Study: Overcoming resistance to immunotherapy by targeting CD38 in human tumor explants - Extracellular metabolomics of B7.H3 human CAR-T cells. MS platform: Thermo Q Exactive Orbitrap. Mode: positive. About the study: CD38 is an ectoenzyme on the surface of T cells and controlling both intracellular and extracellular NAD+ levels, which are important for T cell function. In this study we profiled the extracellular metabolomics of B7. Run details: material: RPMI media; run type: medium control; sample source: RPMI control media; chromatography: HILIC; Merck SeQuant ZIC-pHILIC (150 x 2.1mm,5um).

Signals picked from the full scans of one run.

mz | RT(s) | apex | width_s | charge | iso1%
165.998 | 501 | 4.4e5 | 8 | - | -
504.150 | 501 | 4.3e5 | 8 | - | -
376.085 | 501 | 4.1e5 | 28 | - | -
246.082 | 501 | 3.4e5 | 9 | - | -
407.064 | 501 | 3.2e5 | 12 | - | -
325.016 | 501 | 3.2e5 | 12 | - | -
705.655 | 501 | 3.0e5 | 6 | - | -
230.102 | 501 | 2.7e5 | 13 | - | -
82.014 | 501 | 2.6e5 | 22 | - | -
440.157 | 502 | 2.6e6 | 12 | 1 | 25
395.133 | 502 | 2.3e6 | 10 | 1 | 12
279.119 | 502 | 1.9e6 | 17 | - | -
698.329 | 502 | 1.2e6 | 22 | - | -
229.130 | 502 | 9.5e5 | 13 | - | -
308.046 | 502 | 8.3e5 | 14 | - | -
394.137 | 502 | 6.6e5 | 10 | - | -
171.064 | 502 | 3.6e5 | 15 | - | -
498.111 | 502 | 3.5e5 | 10 | - | -
411.107 | 502 | 3.3e5 | 9 | - | -
303.090 | 503 | 8.2e5 | 14 | - | -
494.152 | 503 | 6.8e5 | 9 | - | -
387.019 | 503 | 6.5e5 | 12 | - | -
577.085 | 503 | 3.1e5 | 9 | - | -
251.039 | 505 | 7.3e5 | 10 | - | -
382.064 | 505 | 5.0e5 | 10 | - | -
123.055 | 505 | 4.8e5 | 79 | - | -
384.167 | 505 | 4.3e5 | 16 | - | -
493.155 | 505 | 3.5e5 | 7 | - | -
257.124 | 505 | 3.3e5 | 12 | - | -
287.060 | 506 | 2.9e6 | 12 | - | -
225.048 | 506 | 1.3e6 | 10 | - | -
373.151 | 506 | 1.0e6 | 10 | - | -
300.645 | 506 | 7.9e5 | 26 | - | -
218.077 | 506 | 7.4e5 | 9 | - | -
286.064 | 506 | 6.8e5 | 12 | - | -
390.177 | 506 | 5.3e5 | 10 | 1 | 41
190.119 | 506 | 4.3e5 | 12 | - | -
372.155 | 506 | 3.4e5 | 8 | - | -
233.028 | 506 | 2.8e5 | 13 | - | -
280.122 | 506 | 2.6e5 | 16 | - | -
188.103 | 506 | 2.6e5 | 16 | - | -
187.072 | 507 | 3.0e6 | 10 | 1 | 8
276.144 | 507 | 2.5e6 | 10 | 1 | 12
167.045 | 507 | 1.7e6 | 10 | - | -
137.035 | 507 | 1.3e6 | 10 | - | -
258.110 | 507 | 1.0e6 | 11 | - | -
158.154 | 507 | 7.3e5 | 60 | - | -
230.114 | 507 | 6.3e5 | 16 | - | -
177.088 | 507 | 5.7e5 | 13 | - | -
252.108 | 507 | 5.7e5 | 13 | - | -
199.083 | 507 | 5.5e5 | 9 | - | -
291.119 | 507 | 5.3e5 | 16 | - | -
109.101 | 507 | 4.7e5 | 68 | - | -
226.082 | 507 | 3.9e5 | 38 | - | -
129.055 | 507 | 3.8e5 | 21 | - | -
133.069 | 507 | 3.7e5 | 9 | - | -
698.997 | 507 | 3.1e5 | 18 | - | -
169.061 | 507 | 3.0e5 | 16 | - | -
247.058 | 507 | 3.0e5 | 9 | - | -
344.091 | 507 | 2.9e5 | 7 | - | -
210.080 | 507 | 2.8e5 | 12 | - | -
192.087 | 508 | 1.2e6 | 13 | - | -
130.098 | 508 | 5.4e5 | 14 | - | -
196.061 | 508 | 4.5e5 | 12 | - | -
221.113 | 508 | 3.2e5 | 8 | - | -
234.097 | 508 | 3.0e5 | 14 | - | -
159.077 | 508 | 2.8e5 | 30 | - | -
248.096 | 508 | 2.6e5 | 11 | - | -
211.019 | 509 | 3.5e5 | 8 | - | -
256.093 | 510 | 2.6e6 | 9 | 1 | 12
160.061 | 510 | 2.2e6 | 9 | - | -
344.135 | 510 | 1.5e6 | 11 | 1 | 20
155.045 | 510 | 1.2e6 | 11 | - | -
207.098 | 510 | 1.1e6 | 14 | - | -
127.050 | 510 | 1.1e6 | 11 | - | -
86.060 | 510 | 1.0e6 | 16 | - | -
222.097 | 510 | 7.5e5 | 10 | - | -
327.109 | 510 | 7.0e5 | 8 | - | -
294.155 | 510 | 6.7e5 | 15 | - | -
296.098 | 510 | 6.2e5 | 16 | - | -
199.071 | 510 | 5.0e5 | 10 | - | -
209.004 | 510 | 4.9e5 | 9 | - | -
379.102 | 510 | 3.5e5 | 7 | - | -
175.085 | 510 | 3.4e5 | 9 | - | -
245.113 | 510 | 3.4e5 | 11 | - | -
287.081 | 510 | 3.1e5 | 7 | - | -
325.093 | 510 | 2.8e5 | 7 | - | -
277.103 | 511 | 2.0e6 | 11 | 1 | 14
405.190 | 511 | 1.9e6 | 33 | - | -
129.066 | 511 | 1.7e6 | 11 | - | -
349.091 | 511 | 1.5e6 | 7 | - | -
298.094 | 511 | 1.3e6 | 8 | - | -
172.061 | 511 | 1.2e6 | 14 | - | -
228.196 | 511 | 1.1e6 | 66 | - | -
326.089 | 511 | 9.6e5 | 8 | - | -
287.135 | 511 | 9.1e5 | 13 | - | -
303.119 | 511 | 7.5e5 | 13 | - | -
194.093 | 511 | 7.1e5 | 17 | - | -
354.084 | 511 | 6.2e5 | 7 | - | -
212.084 | 511 | 5.8e5 | 21 | - | -
303.049 | 511 | 5.7e5 | 6 | - | -
228.098 | 511 | 5.4e5 | 26 | - | -
290.123 | 511 | 5.2e5 | 70 | - | -
348.095 | 511 | 4.7e5 | 6 | - | -
212.104 | 511 | 4.4e5 | 18 | - | -
331.044 | 511 | 4.2e5 | 6 | - | -
333.060 | 511 | 4.0e5 | 9 | - | -
263.000 | 511 | 3.3e5 | 6 | - | -
365.065 | 511 | 3.2e5 | 6 | - | -
168.069 | 511 | 3.1e5 | 40 | - | -
317.091 | 511 | 2.8e5 | 8 | - | -
262.129 | 513 | 2.1e6 | 10 | 1 | 14
143.045 | 513 | 1.5e6 | 8 | - | -
250.092 | 513 | 9.5e5 | 11 | - | -
309.129 | 513 | 9.0e5 | 9 | - | -
697.994 | 513 | 8.7e5 | 8 | - | -
202.071 | 513 | 8.5e5 | 15 | - | -
698.663 | 513 | 7.5e5 | 18 | - | -
164.092 | 513 | 4.4e5 | 11 | - | -
142.050 | 513 | 4.4e5 | 14 | - | -
102.091 | 513 | 4.0e5 | 9 | - | -
260.124 | 513 | 3.9e5 | 10 | - | -
301.034 | 513 | 3.6e5 | 9 | - | -
209.056 | 513 | 3.5e5 | 8 | - | -
297.098 | 513 | 3.5e5 | 6 | - | -
147.077 | 514 | 2.7e6 | 9 | - | -
189.087 | 514 | 2.2e6 | 15 | - | -
393.117 | 514 | 1.9e6 | 6 | - | -
235.093 | 514 | 1.8e6 | 7 | - | -
275.087 | 514 | 1.1e6 | 9 | - | -
325.052 | 514 | 1.1e6 | 8 | - | -
233.063 | 514 | 1.1e6 | 9 | - | -
166.071 | 514 | 1.0e6 | 10 | - | -
201.087 | 514 | 1.0e6 | 21 | - | -
377.086 | 514 | 9.7e5 | 7 | - | -
333.092 | 514 | 9.3e5 | 7 | - | -
220.082 | 514 | 7.9e5 | 17 | - | -
216.087 | 514 | 7.6e5 | 11 | - | -
346.079 | 514 | 7.4e5 | 6 | - | -
166.090 | 514 | 6.6e5 | 9 | - | -
258.045 | 514 | 6.1e5 | 10 | - | -
208.082 | 514 | 5.6e5 | 8 | - | -
392.121 | 514 | 5.5e5 | 6 | - | -
190.071 | 514 | 5.4e5 | 8 | - | -
213.094 | 514 | 4.9e5 | 9 | - | -
140.071 | 514 | 4.8e5 | 15 | - | -
164.055 | 514 | 4.7e5 | 13 | - | -
262.092 | 514 | 4.6e5 | 13 | - | -
275.124 | 514 | 3.7e5 | 7 | - | -
146.045 | 514 | 3.5e5 | 11 | - | -
115.075 | 514 | 3.5e5 | 53 | - | -
160.024 | 514 | 3.5e5 | 11 | - | -
338.342 | 514 | 3.3e5 | 13 | - | -
497.092 | 514 | 3.2e5 | 5 | - | -
190.144 | 514 | 3.2e5 | 9 | - | -
329.059 | 514 | 3.1e5 | 8 | - | -
364.124 | 514 | 3.1e5 | 7 | - | -
230.027 | 514 | 2.7e5 | 7 | - | -
372.131 | 515 | 1.4e6 | 7 | - | -
388.162 | 515 | 1.3e6 | 7 | - | -
363.050 | 515 | 1.2e6 | 6 | - | -
375.070 | 515 | 1.1e6 | 5 | - | -
186.076 | 515 | 8.8e5 | 11 | - | -
382.151 | 515 | 8.4e5 | 7 | - | -
183.087 | 515 | 8.1e5 | 10 | - | -
371.134 | 515 | 4.4e5 | 5 | - | -
248.076 | 515 | 4.2e5 | 13 | - | -
218.066 | 515 | 3.9e5 | 10 | - | -
218.102 | 515 | 3.6e5 | 14 | - | -
195.061 | 515 | 3.5e5 | 11 | - | -
173.056 | 515 | 2.9e5 | 15 | - | -
141.102 | 515 | 2.7e5 | 8 | - | -
370.115 | 516 | 2.6e6 | 8 | - | -
341.124 | 516 | 2.5e6 | 6 | - | -
390.105 | 516 | 1.9e6 | 7 | - | -
407.075 | 516 | 1.6e6 | 6 | - | -
307.066 | 516 | 1.6e6 | 20 | 1 | 17
204.087 | 516 | 1.4e6 | 11 | - | -
286.140 | 516 | 1.4e6 | 14 | 1 | 15
495.078 | 516 | 1.1e6 | 5 | - | -
306.030 | 516 | 1.1e6 | 5 | - | -
470.168 | 516 | 7.0e5 | 6 | - | -
369.119 | 516 | 6.9e5 | 8 | - | -
323.000 | 516 | 6.1e5 | 7 | - | -
289.055 | 516 | 5.8e5 | 20 | - | -
406.080 | 516 | 4.1e5 | 5 | - | -
432.131 | 516 | 3.8e5 | 5 | - | -
215.066 | 516 | 3.7e5 | 8 | - | -
289.072 | 516 | 3.3e5 | 6 | - | -
174.040 | 516 | 3.2e5 | 7 | - | -
165.076 | 516 | 3.0e5 | 6 | - | -
278.087 | 516 | 2.8e5 | 22 | - | -
324.109 | 516 | 2.8e5 | 5 | - | -
190.082 | 516 | 2.6e5 | 6 | - | -
301.074 | 517 | 2.9e6 | 8 | - | -
490.120 | 517 | 1.6e6 | 7 | 1 | 20
446.094 | 517 | 6.3e5 | 6 | - | -
380.048 | 517 | 4.1e5 | 6 | - | -
261.060 | 517 | 3.0e5 | 9 | - | -
243.049 | 517 | 2.9e5 | 24 | - | -
115.039 | 517 | 2.9e5 | 17 | - | -
130.050 | 518 | 3.1e6 | 11 | - | -
319.077 | 518 | 2.4e6 | 10 | 1 | 20
246.061 | 518 | 8.4e5 | 7 | - | -
227.055 | 518 | 7.9e5 | 11 | - | -
333.099 | 518 | 7.9e5 | 11 | - | -
368.136 | 518 | 7.6e5 | 10 | - | -
489.124 | 518 | 7.6e5 | 7 | - | -
315.088 | 518 | 6.2e5 | 11 | - | -
248.113 | 518 | 5.8e5 | 11 | - | -
574.196 | 518 | 5.0e5 | 8 | - | -
255.067 | 518 | 3.7e5 | 10 | - | -
209.045 | 518 | 3.5e5 | 7 | - | -
147.040 | 518 | 3.4e5 | 9 | - | -
171.046 | 518 | 2.8e5 | 6 | - | -
299.135 | 520 | 7.6e5 | 14 | - | -
346.124 | 520 | 4.5e5 | 14 | - | -
273.108 | 520 | 3.4e5 | 18 | - | -
352.162 | 520 | 3.0e5 | 7 | - | -
140.034 | 520 | 2.7e5 | 28 | - | -
263.087 | 522 | 6.4e5 | 13 | - | -
351.158 | 523 | 1.6e6 | 14 | - | -
191.103 | 523 | 1.0e6 | 13 | - | -
242.284 | 523 | 7.7e5 | 17 | - | -
102.055 | 524 | 1.6e6 | 3 | - | -
104.114 | 524 | 3.2e5 | 6 | - | -
339.048 | 524 | 3.1e5 | 5 | - | -
803.847 | 524 | 2.8e5 | 5 | - | -
289.041 | 525 | 5.4e5 | 11 | - | -
553.059 | 525 | 5.4e5 | 8 | - | -
718.058 | 525 | 4.9e5 | 14 | - | -
198.113 | 525 | 4.2e5 | 40 | - | -
159.121 | 525 | 3.6e5 | 9 | - | -
611.054 | 525 | 2.7e5 | 6 | - | -
219.134 | 526 | 2.1e6 | 14 | - | -
186.149 | 526 | 8.4e5 | 21 | - | -
237.108 | 526 | 4.7e5 | 7 | - | -
352.105 | 526 | 4.1e5 | 8 | - | -
200.165 | 528 | 2.2e6 | 14 | - | -
318.130 | 528 | 2.0e6 | 14 | 1 | 13
342.044 | 528 | 1.6e6 | 19 | - | -
104.080 | 528 | 1.5e6 | 15 | - | -
721.055 | 528 | 1.5e6 | 16 | - | -
163.060 | 528 | 1.2e6 | 32 | - | -
97.029 | 528 | 7.1e5 | 36 | - | -
142.086 | 528 | 6.8e5 | 33 | - | -
160.043 | 528 | 5.9e5 | 14 | - | -
192.102 | 528 | 3.9e5 | 11 | - | -
144.102 | 529 | 2.8e6 | 13 | - | -
282.064 | 529 | 2.5e6 | 13 | - | -
391.054 | 529 | 2.3e6 | 16 | - | -
285.047 | 529 | 1.9e6 | 19 | - | -
179.041 | 529 | 1.7e6 | 19 | - | -
495.063 | 529 | 1.7e6 | 16 | - | -
307.026 | 529 | 1.7e6 | 5 | - | -
287.044 | 529 | 1.6e6 | 18 | - | -
150.058 | 529 | 1.5e6 | 32 | - | -
395.048 | 529 | 1.4e6 | 16 | - | -
137.046 | 529 | 9.9e5 | 23 | - | -
293.160 | 529 | 9.5e5 | 17 | - | -
172.072 | 529 | 5.8e5 | 6 | - | -
78.785 | 529 | 3.2e5 | 8 | - | -
79.672 | 529 | 3.1e5 | 7 | - | -
95.060 | 530 | 1.4e6 | 14 | - | -
178.086 | 530 | 1.4e6 | 26 | - | -
552.061 | 530 | 1.4e6 | 15 | - | -
607.061 | 530 | 1.1e6 | 14 | - | -
488.179 | 530 | 1.1e6 | 13 | - | -
389.056 | 530 | 1.0e6 | 18 | - | -
554.057 | 530 | 9.7e5 | 13 | - | -
505.049 | 530 | 9.3e5 | 14 | - | -
204.056 | 530 | 5.1e5 | 6 | - | -
243.184 | 530 | 4.7e5 | 9 | - | -
79.450 | 530 | 4.6e5 | 14 | - | -
336.053 | 531 | 3.0e6 | 19 | - | -
291.160 | 531 | 2.2e6 | 16 | - | -
166.086 | 531 | 2.1e6 | 33 | - | -
332.095 | 531 | 1.9e6 | 8 | - | -
393.050 | 531 | 1.9e6 | 19 | - | -
283.050 | 531 | 1.5e6 | 18 | - | -
292.103 | 531 | 1.5e6 | 13 | - | -
450.048 | 531 | 1.4e6 | 19 | - | -
660.064 | 531 | 9.6e5 | 17 | - | -
79.229 | 531 | 7.2e5 | 15 | - | -
79.228 | 531 | 6.6e5 | 9 | - | -
234.149 | 531 | 5.6e5 | 13 | - | -
234.097 | 531 | 4.5e5 | 8 | - | -
503.052 | 532 | 2.1e6 | 18 | - | -
93.045 | 532 | 2.1e6 | 14 | - | -
707.076 | 532 | 1.9e6 | 18 | - | -
442.060 | 532 | 1.9e6 | 18 | - | -
107.065 | 532 | 1.7e6 | 11 | - | -
78.067 | 532 | 1.0e6 | 9 | - | -
603.067 | 532 | 1.0e6 | 13 | - | -
117.076 | 532 | 9.0e5 | 8 | - | -
304.046 | 532 | 8.6e5 | 11 | - | -
256.093 | 532 | 8.3e5 | 14 | - | -
200.041 | 532 | 8.0e5 | 7 | - | -
344.041 | 532 | 6.6e5 | 13 | - | -
79.451 | 532 | 6.4e5 | 16 | - | -
189.985 | 532 | 6.4e5 | 9 | - | -
163.080 | 532 | 6.3e5 | 8 | - | -
200.067 | 532 | 4.9e5 | 7 | - | -
233.077 | 533 | 2.3e6 | 15 | - | -
177.044 | 533 | 2.2e6 | 16 | - | -
111.068 | 533 | 1.9e6 | 14 | - | -
84.044 | 533 | 1.6e6 | 13 | - | -
82.052 | 533 | 1.4e6 | 13 | - | -
605.064 | 533 | 1.0e6 | 16 | - | -
138.066 | 533 | 9.6e5 | 17 | - | -
81.045 | 533 | 8.8e5 | 15 | - | -
662.061 | 533 | 7.2e5 | 9 | - | -
181.038 | 533 | 6.2e5 | 16 | - | -
231.098 | 533 | 5.9e5 | 89 | - | -
91.736 | 533 | 5.3e5 | 16 | - | -
156.086 | 534 | 2.6e6 | 15 | - | -
446.159 | 534 | 2.0e6 | 10 | - | -
133.083 | 534 | 1.8e6 | 8 | - | -
187.070 | 534 | 1.3e6 | 10 | - | -
163.098 | 534 | 1.3e6 | 10 | - | -
115.050 | 534 | 9.8e5 | 13 | - | -
658.067 | 534 | 8.9e5 | 18 | - | -
194.033 | 534 | 8.8e5 | 11 | - | -
266.109 | 534 | 7.8e5 | 17 | - | -
220.118 | 534 | 7.2e5 | 11 | - | -
75.063 | 534 | 7.0e5 | 9 | - | -
125.000 | 534 | 6.0e5 | 8 | - | -
74.024 | 534 | 4.4e5 | 10 | - | -
110.102 | 534 | 4.3e5 | 14 | - | -
130.086 | 536 | 1.0e6 | 21 | - | -
184.073 | 536 | 9.6e5 | 8 | - | -
146.044 | 536 | 8.6e5 | 8 | - | -
139.050 | 536 | 7.1e5 | 19 | - | -
104.115 | 536 | 6.9e5 | 14 | - | -
121.063 | 536 | 5.9e5 | 16 | - | -
133.063 | 537 | 3.1e6 | 15 | - | -
582.273 | 537 | 1.2e6 | 17 | - | -
166.098 | 537 | 7.2e5 | 30 | - | -
392.288 | 537 | 5.1e5 | 171 | - | -
98.060 | 537 | 3.6e5 | 24 | - | -
202.108 | 538 | 2.4e6 | 13 | - | -
112.087 | 538 | 1.9e6 | 19 | - | -
110.067 | 538 | 1.1e6 | 3 | - | -
179.037 | 538 | 9.9e5 | 17 | - | -
336.087 | 538 | 7.4e5 | 10 | - | -
318.079 | 538 | 7.3e5 | 9 | - | -
204.098 | 538 | 6.0e5 | 10 | - | -
280.092 | 538 | 5.4e5 | 11 | - | -
215.066 | 538 | 5.2e5 | 11 | - | -
367.066 | 538 | 3.8e5 | 6 | - | -
320.115 | 539 | 2.6e6 | 8 | - | -
196.064 | 539 | 2.5e6 | 16 | - | -
218.133 | 539 | 1.8e6 | 10 | - | -
263.146 | 539 | 1.7e6 | 16 | - | -
184.097 | 539 | 1.4e6 | 15 | - | -
803.846 | 539 | 1.1e6 | 8 | - | -
499.182 | 539 | 9.3e5 | 10 | - | -
185.092 | 539 | 7.4e5 | 32 | - | -
107.061 | 539 | 5.0e5 | 9 | - | -
219.098 | 539 | 4.3e5 | 10 | - | -
199.108 | 539 | 3.9e5 | 13 | - | -
196.097 | 540 | 2.0e6 | 9 | - | -
296.098 | 540 | 1.4e6 | 13 | - | -
190.119 | 540 | 1.2e6 | 13 | - | -
280.043 | 540 | 8.4e5 | 8 | - | -
232.118 | 540 | 4.5e5 | 7 | - | -
500.178 | 541 | 2.7e6 | 9 | 1 | 24
812.358 | 541 | 5.3e5 | 8 | - | -
278.124 | 541 | 4.7e5 | 14 | - | -
142.050 | 541 | 4.2e5 | 13 | - | -
202.098 | 541 | 3.5e5 | 7 | - | -
254.102 | 541 | 3.3e5 | 9 | - | -
218.127 | 541 | 2.6e5 | 6 | - | -
372.131 | 542 | 2.5e6 | 9 | 1 | 14
126.055 | 542 | 1.5e6 | 33 | - | -
174.076 | 542 | 1.4e6 | 16 | - | -
204.087 | 542 | 8.9e5 | 16 | - | -
369.088 | 542 | 8.4e5 | 9 | - | -
239.017 | 542 | 7.0e5 | 14 | - | -
371.134 | 542 | 6.4e5 | 10 | - | -
167.082 | 542 | 4.7e5 | 5 | - | -
220.108 | 542 | 3.5e5 | 14 | - | -
290.123 | 542 | 2.9e5 | 14 | - | -
273.108 | 544 | 3.0e6 | 10 | 1 | 17
377.086 | 544 | 2.3e6 | 9 | - | -
230.096 | 544 | 1.0e6 | 14 | - | -
458.168 | 544 | 9.6e5 | 7 | - | -
235.079 | 544 | 8.6e5 | 9 | - | -
237.108 | 544 | 8.4e5 | 10 | - | -
376.090 | 544 | 6.5e5 | 6 | - | -
172.097 | 544 | 5.9e5 | 14 | - | -
109.028 | 544 | 4.6e5 | 11 | - | -
238.119 | 544 | 4.4e5 | 11 | - | -
196.107 | 544 | 4.4e5 | 10 | - | -
405.190 | 544 | 3.9e5 | 8 | - | -
154.086 | 544 | 3.9e5 | 9 | - | -
247.092 | 544 | 3.6e5 | 9 | - | -
337.171 | 544 | 2.9e5 | 5 | - | -
148.043 | 545 | 2.4e6 | 10 | - | -
127.039 | 545 | 1.4e6 | 15 | - | -
